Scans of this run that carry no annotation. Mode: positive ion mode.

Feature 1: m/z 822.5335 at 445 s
275.8724	188
293.7839	155
305.7744	69
323.7878	104
377.7149	60
395.7238	383
436.9897	483
437.9243	288
497.9890	999
498.9846	371
510.9730	67
528.0150	333
528.8439	77
591.3357	65
599.5885	62
600.0896	163
616.6747	66
617.0262	65
618.0505	229
743.1180	77
775.0757	81
777.2148	61

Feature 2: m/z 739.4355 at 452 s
413.1353	875
434.8655	595
504.1469	382
522.0533	346
528.0240	641
530.1737	683
586.1858	579
592.0843	664
593.1613	288
623.0215	288
642.0219	303
655.9282	319
657.2421	301
658.7722	531
677.2354	999
684.1165	325
698.5526	358
703.2670	975
704.2726	564
719.1569	843
719.8974	334
720.2308	298

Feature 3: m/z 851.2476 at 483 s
399.2096	64
436.9198	999
438.0103	200
706.3454	104
815.8268	62
832.6384	47

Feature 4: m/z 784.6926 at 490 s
347.9904	210
390.3827	275
436.9416	769
469.8968	390
528.1466	233
595.4286	153
631.1773	185
639.3034	185
643.6467	239
649.1978	533
658.1782	222
675.8689	230
720.5236	141
720.9310	463
737.3025	180
739.1872	321
741.3971	264
765.2143	533
765.7414	221
766.0695	999
767.3029	381
770.7424	249

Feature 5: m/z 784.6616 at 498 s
215.9903	505
328.9905	623
372.8334	827
375.9553	442
384.8339	312
473.0845	540
501.9592	343
524.4277	347
612.1153	667
622.6158	864
656.9909	300
658.8354	498
702.2098	349
720.2841	732
721.4908	283
722.3977	803
738.3662	999
745.3044	409
749.1476	824
749.5042	415
765.2346	562
768.3349	709

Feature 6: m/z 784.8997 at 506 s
280.1782	300
367.8966	231
368.8769	158
369.9286	282
469.0215	164
470.8967	213
471.8379	170
488.7738	325
627.0959	279
637.1786	146
649.1469	188
671.1155	161
739.3042	246
747.0015	195
748.0883	151
762.3546	166
765.2757	267
765.9054	248
766.2729	839
767.1223	999
767.4320	252
768.0330	209

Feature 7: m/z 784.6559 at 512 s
400.0548	391
436.8617	999
475.9839	853
479.9252	367
488.7717	472
516.3030	773
547.0226	350
564.8042	336
598.2720	350
628.1779	513
656.1782	347
669.6157	377
670.8041	361
684.2413	309
696.6786	427
718.3348	719
740.0848	455
756.5532	458
762.7740	445
765.4030	295
766.2344	760
767.3535	487

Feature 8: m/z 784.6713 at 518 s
298.8967	467
338.8344	760
341.1155	699
370.8969	371
474.8360	557
475.9818	613
479.1155	335
504.0220	692
558.4598	441
572.3344	388
598.0220	611
615.2720	814
627.3655	346
633.1780	511
702.0616	578
702.7718	463
729.3662	567
737.9926	340
765.1932	543
766.4371	665
767.3202	999
767.6625	480

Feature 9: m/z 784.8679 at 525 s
316.0219	405
355.0533	740
405.8043	416
419.0222	394
470.8665	403
522.2418	849
544.0843	422
571.1700	532
599.4909	474
615.1489	999
650.1471	444
670.0224	835
702.1155	406
704.1508	428
720.8666	560
734.2417	561
736.9106	894
737.3141	608
750.4054	410
766.4007	625
767.1697	685
767.4620	889

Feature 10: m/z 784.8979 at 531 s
323.0842	483
324.0531	407
352.9282	467
423.0861	411
433.8971	757
479.0533	620
504.2719	542
510.0844	502
579.3344	480
645.5854	658
652.8715	675
656.3032	764
663.3346	368
672.9592	418
715.4279	515
721.6798	439
738.3660	437
741.4956	479
764.4282	999
765.2405	338
765.6006	810
765.9622	944

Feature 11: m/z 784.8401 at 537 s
245.0840	251
334.8030	345
395.9280	347
451.9907	704
471.8981	442
505.8696	335
507.0844	367
522.1469	290
560.2090	290
564.4907	360
598.9357	372
621.5240	357
648.3658	419
671.2159	349
700.2720	262
741.4281	329
748.2844	778
765.2164	999
767.2948	629
768.3378	352
768.9281	266
771.1183	405

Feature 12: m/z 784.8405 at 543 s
465.9600	204
472.8965	252
502.0668	999
505.1472	252
512.1619	384
547.1472	226
562.9902	258
587.6152	220
587.9930	258
601.4597	193
679.3034	217
682.1305	780
684.2087	235
695.9249	286
712.4592	320
754.3660	328
755.3031	242
765.1508	244
765.4216	198
766.4095	621
767.3066	379
767.4939	447

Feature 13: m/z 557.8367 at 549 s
172.9590	214
176.9904	300
194.9278	250
201.0220	175
271.0675	455
274.9905	307
283.1451	196
328.8618	186
345.0533	209
347.0250	253
387.0536	185
395.2065	270
413.2108	229
419.1477	257
438.1156	455
459.0843	201
503.3496	169
521.2782	952
522.2749	738
539.2418	999
540.2481	444
541.2714	223

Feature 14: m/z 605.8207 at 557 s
198.0435	327
310.9280	91
318.0194	96
361.1839	107
377.1674	92
377.7753	74
378.1592	353
379.0562	89
379.2223	87
390.1080	999
391.1937	288
394.0218	77
394.2650	77
395.2264	322
396.1364	530
397.1591	85
412.1039	131
569.2411	176
587.4002	541
587.5971	79
588.4281	618
589.3838	226

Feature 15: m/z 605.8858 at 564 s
197.0840	276
265.1467	241
268.0862	290
297.9994	567
306.1229	545
311.0530	309
315.2402	376
320.9597	898
372.8267	381
374.8666	758
376.2720	821
378.0531	456
389.7411	468
395.1041	357
444.8972	408
468.0526	278
517.1777	215
518.0221	221
575.1469	616
586.1776	306
588.3121	999
589.3004	787

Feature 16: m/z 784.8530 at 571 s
297.2098	370
342.9591	388
377.8661	435
459.0844	653
486.1157	509
507.9284	457
519.9701	366
520.2516	999
522.1466	314
523.2099	793
529.0891	437
613.8969	591
631.3976	351
656.3967	685
701.0215	349
704.3344	459
706.4279	672
736.8972	701
739.3025	362
765.1790	380
767.5178	652
767.7048	344

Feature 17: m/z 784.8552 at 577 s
264.9592	741
267.0532	821
327.0843	522
328.1560	617
351.9594	420
379.0225	707
490.9911	471
502.1216	590
522.0828	579
540.9037	379
548.9951	447
600.4590	415
601.4924	840
605.3837	999
646.2717	674
654.2314	899
657.9002	583
737.3668	479
751.3029	634
765.4084	765
768.3060	457
783.3027	619

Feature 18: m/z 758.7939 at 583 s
277.0217	586
328.9907	306
348.9427	519
377.1464	309
440.1794	808
470.7718	275
474.0533	506
497.2092	320
499.1778	241
502.3876	999
518.3033	314
559.0839	285
578.2719	509
592.3655	305
595.7562	780
601.2721	622
672.8970	446
696.2410	212
698.3345	233
739.2845	586
740.2945	928
741.2095	670

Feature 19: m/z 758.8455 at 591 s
313.9295	999
327.9285	557
334.0217	916
361.7094	556
362.1782	582
463.0220	510
464.7715	766
503.1469	669
611.3962	445
617.5214	593
677.1465	460
679.3971	646
684.8654	491
687.2718	652
697.2104	698
718.3344	514
738.2144	382
739.3384	903
740.3397	435
741.2802	888
741.6577	825
742.2720	865

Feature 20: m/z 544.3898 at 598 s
172.9013	44
175.0210	90
269.0341	51
377.0968	999
378.1309	279
393.0717	120
411.0930	142

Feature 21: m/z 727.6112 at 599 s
242.9485	80
270.9626	155
286.9146	159
302.9390	163
314.9857	132
330.9982	79
374.9738	317
419.0293	119
420.9066	61
435.0662	78
463.0435	660
464.1665	92
465.0269	142
479.0508	202
479.9927	78
507.0614	197
556.1158	64
601.2158	426
602.1069	114
627.1957	109
641.2166	999
642.2937	553

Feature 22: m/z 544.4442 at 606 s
159.0529	214
212.9905	385
252.8657	389
267.0534	239
290.9279	164
312.0844	330
323.9600	284
358.9279	225
366.0842	242
369.0222	522
376.6799	168
376.9511	999
377.1726	632
377.9593	471
378.1598	196
392.9314	290
393.2206	137
405.1778	204
411.0846	303
484.3338	330
528.9283	357
529.2130	688

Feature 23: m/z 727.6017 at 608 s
320.9592	411
330.7718	270
371.0843	407
375.0670	266
442.0539	321
463.1479	386
463.9592	266
478.9623	431
507.0702	606
507.9905	511
547.2410	228
592.9277	240
602.6094	580
615.2716	224
641.0653	999
641.2637	461
641.4421	224
642.1526	224
650.9924	295
709.5648	402
710.4299	255
711.4348	280

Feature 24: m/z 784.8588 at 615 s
320.8356	663
355.0217	599
396.0803	477
443.0229	623
453.1783	424
472.2635	563
473.2094	579
535.1163	425
593.3655	690
601.4597	562
614.7324	440
628.0840	538
645.2101	533
685.3240	738
698.2066	428
701.2952	417
703.8961	613
704.3072	490
731.2405	661
765.1480	425
766.3130	767
782.5308	999

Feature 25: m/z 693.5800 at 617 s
244.9771	182
276.8966	156
327.0843	143
332.9592	235
395.1161	135
405.9303	472
452.9594	211
465.1780	367
479.0224	136
498.9914	134
525.3345	132
538.9003	187
551.3135	999
552.3209	383
613.2484	524
644.9595	258
651.2728	210
658.1179	185
675.1856	128
675.4731	125
676.2420	196
676.4328	186

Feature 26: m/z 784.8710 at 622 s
255.1469	264
338.9738	213
354.9907	422
373.0531	240
391.2095	242
433.1800	217
498.0429	198
499.0042	601
501.9024	317
559.5847	207
598.3347	371
662.2105	353
681.7892	230
697.3345	211
699.3353	228
702.6854	217
723.3343	240
737.3667	498
738.4803	268
741.2726	377
754.2718	224
765.5239	999

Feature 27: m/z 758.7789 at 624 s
266.8347	350
320.0844	478
323.0844	552
404.1208	329
408.9597	304
468.1156	364
543.5216	314
599.1158	308
601.3987	355
663.7720	313
674.3991	405
682.2598	404
686.0847	493
713.2134	595
721.5534	366
722.5255	314
723.0875	542
727.3341	869
739.1705	546
740.1265	999
740.5812	370
744.3344	579

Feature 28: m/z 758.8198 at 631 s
345.0219	707
347.9593	776
349.9279	608
351.1159	371
426.0219	491
429.1158	925
450.0216	416
453.0223	572
483.1943	472
503.0241	570
551.8345	400
562.8970	447
590.2408	582
620.3044	589
667.0220	899
675.4291	486
677.0215	999
685.0235	492
713.2360	473
714.4592	553
740.4022	682
742.3335	386

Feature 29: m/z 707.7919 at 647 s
313.1156	69
342.0545	122
348.9594	101
405.0547	100
407.0724	313
416.9593	121
417.9969	139
423.0498	150
426.9593	124
429.3968	101
435.0594	665
436.1211	113
453.1037	100
525.1366	999
526.0754	456
541.4282	83
649.4283	83
652.2407	75
663.2645	117
688.1517	147
689.3129	77
690.4011	64

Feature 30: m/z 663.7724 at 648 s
446.9908	51
458.9917	63
481.0162	999
481.9509	121
482.2688	47
523.3658	694
524.2986	61
534.5530	48
537.2095	44
575.4281	69
647.1918	44

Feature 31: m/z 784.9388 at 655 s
259.9592	387
408.0530	325
502.1134	439
503.1241	315
513.8970	314
515.1469	449
529.0951	999
538.1479	378
627.2624	348
638.2827	316
641.3787	333
654.8973	306
687.5552	367
701.7722	492
703.5047	373
705.4631	474
726.3658	308
747.5188	418
764.5595	593
766.1186	396
781.3347	358
782.5469	767

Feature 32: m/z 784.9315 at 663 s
321.1960	435
379.6787	469
400.9906	401
460.9282	359
467.0184	463
505.9299	379
561.3972	486
599.2555	420
613.3510	392
641.3799	364
687.4750	918
697.4346	999
698.3692	395
698.5182	459
704.6575	438
727.3032	431
749.4122	546
764.2509	370
764.7684	415
765.4896	770
768.3307	681
780.4039	390

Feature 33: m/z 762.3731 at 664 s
333.8409	255
334.9185	534
339.0831	335
377.9328	349
408.0168	509
436.1380	306
442.9281	276
457.0764	658
479.2364	350
504.2411	502
577.6783	269
599.2098	692
678.1741	812
679.2736	999
679.7674	313
680.2095	275
681.2658	430
682.3355	262
709.1782	302
734.8974	305
742.9934	304
745.4431	430

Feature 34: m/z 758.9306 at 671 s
352.9915	180
411.2720	215
435.0585	999
436.0441	150
448.9565	257
453.0815	316
475.7332	148
496.8350	138
508.8491	148
573.3671	157
575.4442	201
617.4279	155
644.3031	148
661.2213	388
661.4564	189
665.2405	172
678.2357	707
679.0829	740
679.4316	380
680.4568	244
740.4348	450
741.3659	161

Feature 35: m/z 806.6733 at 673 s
383.9813	199
397.0551	78
407.0842	84
591.3597	105
592.1478	118
597.3967	70
613.1356	291
623.3418	745
624.3965	334
645.2149	311
646.1373	222
707.1872	61
723.2296	135
724.3958	83
726.1876	75
747.4182	999
748.4594	343
749.3791	176
749.5812	113
757.5286	72
786.9293	176
788.6594	138

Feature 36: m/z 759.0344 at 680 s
308.9296	195
321.0217	212
392.8661	201
395.0220	220
423.0303	178
432.1156	199
434.9781	428
481.0846	246
485.0158	187
543.0233	276
547.1506	999
587.2130	327
603.3249	287
611.2101	275
658.4280	239
676.8906	267
711.4285	158
738.3258	294
739.6287	192
740.1933	157
741.3375	200
757.2921	236

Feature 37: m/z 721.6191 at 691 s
264.0234	416
351.0219	616
440.8989	516
458.0533	787
464.9605	820
466.0048	999
466.8667	427
489.8968	609
525.3031	403
531.2405	470
549.1473	835
553.2659	639
577.5553	441
578.3029	902
580.2095	542
602.0225	440
615.9286	789
623.4596	567
628.8344	514
640.2274	769
666.4285	518
679.2416	499

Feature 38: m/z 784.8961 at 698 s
339.9461	184
353.1277	999
354.0866	767
434.9826	219
441.2096	200
451.0285	292
452.0957	852
460.5224	225
506.9621	209
520.1273	260
529.3524	264
545.0888	185
604.4286	177
622.3344	179
628.4451	217
703.5388	188
739.3038	182
750.4600	198
767.2577	294
767.5549	262
769.0841	201
772.4207	269

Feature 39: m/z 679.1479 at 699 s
335.9755	41
337.0312	97
449.0383	40
460.9244	54
461.9497	133
513.1470	53
550.2080	73
564.3050	68
597.1827	142
598.1678	474
599.1366	149
600.0390	44
605.1791	66
618.0946	46
633.0767	41
634.3371	43
647.2726	89
648.3796	50
661.2523	43
677.3959	999

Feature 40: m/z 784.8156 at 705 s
353.0603	185
354.0439	96
355.1442	109
451.0997	103
452.1623	270
501.0982	158
503.0591	86
522.2106	83
527.2169	111
529.1212	82
613.3746	84
621.3487	77
697.4135	101
699.1448	137
699.4385	136
700.3292	999
701.3241	265
702.2692	111
736.2703	87
737.2618	92
766.4442	80
780.4122	105

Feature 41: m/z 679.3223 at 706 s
197.8653	117
300.8695	122
310.0757	142
337.0192	135
346.9389	120
397.0311	129
414.0368	187
450.0531	193
466.1631	328
467.1070	341
511.0746	133
564.1077	144
590.0956	124
597.2927	154
612.3069	179
613.1070	164
634.2619	224
634.4651	144
635.2645	237
659.3609	147
661.2745	313
677.3336	999

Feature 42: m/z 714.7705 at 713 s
463.1154	51
569.3672	52
574.5499	53
575.3987	999
640.2957	245
641.3361	191
695.1995	68
695.5795	66
696.3273	293
696.9556	101
697.4480	147
699.5555	50

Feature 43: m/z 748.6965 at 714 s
353.0963	182
406.1468	150
466.1046	174
467.1168	155
491.1243	168
492.9860	184
510.0238	731
511.0224	200
511.9265	153
570.3740	999
573.9916	163
579.0879	224
591.2911	146
631.3406	204
650.7407	161
668.2009	306
680.4280	160
701.4138	174
702.4571	161
703.1561	199
729.2552	190
730.3489	177

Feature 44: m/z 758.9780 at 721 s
324.8969	343
350.1468	252
363.9604	285
440.1165	254
501.1380	380
575.2821	999
578.4610	340
591.2419	304
600.2094	307
608.3657	290
610.5869	290
613.3376	263
614.4211	343
616.3033	247
665.1898	437
668.3967	284
676.8033	361
702.0854	272
703.6157	295
713.2925	241
728.1755	245
741.3148	247

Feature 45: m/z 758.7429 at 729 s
283.0858	489
335.1155	369
427.0534	414
428.9909	510
437.0533	559
479.0429	418
500.1157	376
510.4822	510
544.5223	430
549.2412	462
557.3969	556
561.3976	557
569.6827	391
583.2725	387
671.5416	427
677.4208	380
678.4299	999
699.5532	402
714.3771	747
739.4190	445
739.6169	427
740.6518	375

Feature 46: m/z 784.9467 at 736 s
234.1153	365
234.9593	519
319.1673	375
399.0533	352
435.1203	932
448.9593	436
501.1555	478
503.1133	389
504.1403	371
509.2092	610
529.1383	577
603.4003	533
605.4282	756
613.2425	999
615.4904	396
631.1037	638
687.3110	519
700.9788	830
738.7415	403
766.4672	621
768.5501	360
782.5343	539

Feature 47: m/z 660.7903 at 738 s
264.1782	53
335.9926	74
345.0220	65
379.0224	58
380.1159	999
381.1754	604
382.2371	81
398.2718	88
422.0533	60
431.0220	61
490.1782	61
517.0526	63
578.0537	41
593.3503	137
613.2795	45
624.1470	59
641.4783	88

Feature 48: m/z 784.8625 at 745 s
365.0797	380
501.1610	539
503.1786	330
527.2567	497
568.3024	247
586.3492	645
587.2710	293
604.3323	460
605.3226	584
613.3479	246
625.3478	360
639.3801	245
640.3899	484
642.3946	421
695.7456	252
697.4603	999
698.4389	576
701.2407	371
702.3224	570
726.4175	246
765.6168	300
766.4341	764

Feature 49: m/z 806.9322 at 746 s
410.0220	129
419.0149	111
504.1156	94
526.0792	245
527.2044	111
551.1071	104
554.0651	94
623.3695	999
624.3860	422
625.4446	222
644.3621	111
658.3668	131
680.3583	110
723.2837	143
724.2520	125
724.8542	97
725.2267	117
747.4837	867
748.3077	297
748.5659	99
749.3878	91
787.5303	263

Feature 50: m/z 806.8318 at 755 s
258.8969	102
332.8968	186
343.9594	200
421.0523	94
519.2405	223
522.0531	127
525.2446	252
618.5224	92
623.4185	923
624.4149	597
625.4643	114
650.4280	90
680.3528	184
705.5319	183
713.3031	118
722.8054	145
723.2605	440
725.2565	476
726.2171	249
747.4707	999
748.4180	379
760.4634	154

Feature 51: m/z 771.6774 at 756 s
354.9659	149
364.2092	101
467.1787	112
489.1028	702
515.2524	999
516.2106	284
517.1979	139
525.2408	95
575.3912	99
599.4237	706
601.4465	779
602.5190	252
605.3890	110
681.4904	90
685.5488	109
689.1367	123
696.4030	157
725.2720	117
752.4222	289
752.6317	110
753.3364	234
753.5867	128

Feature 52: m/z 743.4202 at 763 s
463.1301	138
464.0741	46
601.4429	999
602.3933	489
603.4729	131

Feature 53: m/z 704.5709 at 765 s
231.9906	100
249.9195	49
349.9811	783
351.0359	272
351.9653	53
367.9833	89
477.1276	196
478.0568	58
563.3735	88
577.1762	999
578.1938	202
579.2058	64

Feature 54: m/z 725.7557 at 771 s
405.0885	98
406.0697	60
417.1507	121
418.1426	56
423.1267	56
435.0913	999
436.0703	262
453.0882	396
454.1208	139
689.4180	57
695.3712	90
706.7153	76
707.1230	154
707.4388	177

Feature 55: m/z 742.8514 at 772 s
401.1655	55
463.1061	205
464.0060	42
601.4159	999
602.3885	415
603.4569	47

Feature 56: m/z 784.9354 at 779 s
380.0868	268
473.1185	233
487.3344	257
501.2102	418
501.3684	315
527.2416	280
527.9555	310
528.8736	255
529.1227	472
530.3344	566
639.4066	999
639.9639	218
641.2587	315
666.3513	223
702.2408	223
703.2954	549
739.1465	232
739.4328	292
750.5833	310
765.5508	414
767.4911	549
768.6776	220

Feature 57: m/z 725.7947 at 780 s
379.0886	47
405.1000	63
410.0106	40
417.1085	122
418.0100	48
423.0409	73
435.0663	999
436.1018	294
453.0995	481
454.0865	112
695.0631	73
695.3127	136
705.7015	50
706.0533	47
706.5547	79
707.2395	89
707.4217	45
708.3192	74

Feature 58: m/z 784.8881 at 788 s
319.0560	293
361.0219	336
463.1783	262
473.1360	379
501.0763	660
503.2736	246
504.1406	493
527.2059	999
529.1503	690
542.2091	277
599.4214	779
613.4469	340
644.3342	265
651.3970	351
683.6160	405
702.9199	278
703.4786	584
748.3582	258
749.0594	260
766.4578	461
767.4870	267
782.6159	699

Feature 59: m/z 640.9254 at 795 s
255.1822	196
283.1052	999
285.1472	83
288.8658	269
311.2091	196
326.1154	242
326.9906	177
337.1144	66
360.9584	103
383.0225	136
394.4677	423
418.9898	111
455.9272	123
507.3021	99
516.0535	274
549.3658	286
557.9895	99
560.1509	100
598.4592	185
600.0218	325
624.1761	84
639.3651	166

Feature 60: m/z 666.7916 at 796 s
278.8658	365
280.0219	353
281.1154	380
283.1619	593
309.1188	406
316.9283	396
377.1655	999
392.9878	425
409.2745	327
414.8347	408
431.1466	438
463.0817	666
482.8973	295
501.0701	487
524.2910	440
525.2408	340
559.2201	541
583.0220	588
610.5843	459
621.3654	323
646.7467	368
649.4605	481

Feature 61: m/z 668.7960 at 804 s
283.1025	951
284.0836	147
311.1330	999
312.1472	165

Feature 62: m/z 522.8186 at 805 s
270.1877	999
271.0520	41
271.2740	143
298.1998	360
299.2786	347
423.9931	167
449.2409	94
463.0218	162
493.1151	91

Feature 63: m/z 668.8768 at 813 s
220.9596	423
296.0257	559
311.1791	999
312.0558	746
335.0055	921
414.9596	616
418.8658	861
427.1781	428
471.0219	572
515.1780	412
526.2404	528
568.1471	653
577.3973	551
606.8030	748
610.3972	758
626.3966	578
630.5189	650
648.4280	578
649.4286	728
651.6779	423
652.3180	550
667.2404	575

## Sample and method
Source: Fungi
Mass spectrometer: amaZon X
Preparation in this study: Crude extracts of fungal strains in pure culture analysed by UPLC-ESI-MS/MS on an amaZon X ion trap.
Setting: root endosphere isolate
Method: UPLC-ESI-MS/MS, amaZon X
Material: crude extract of pure fungal culture
Dataset: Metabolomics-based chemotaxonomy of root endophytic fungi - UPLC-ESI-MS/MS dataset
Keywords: Endophytes, Fungi
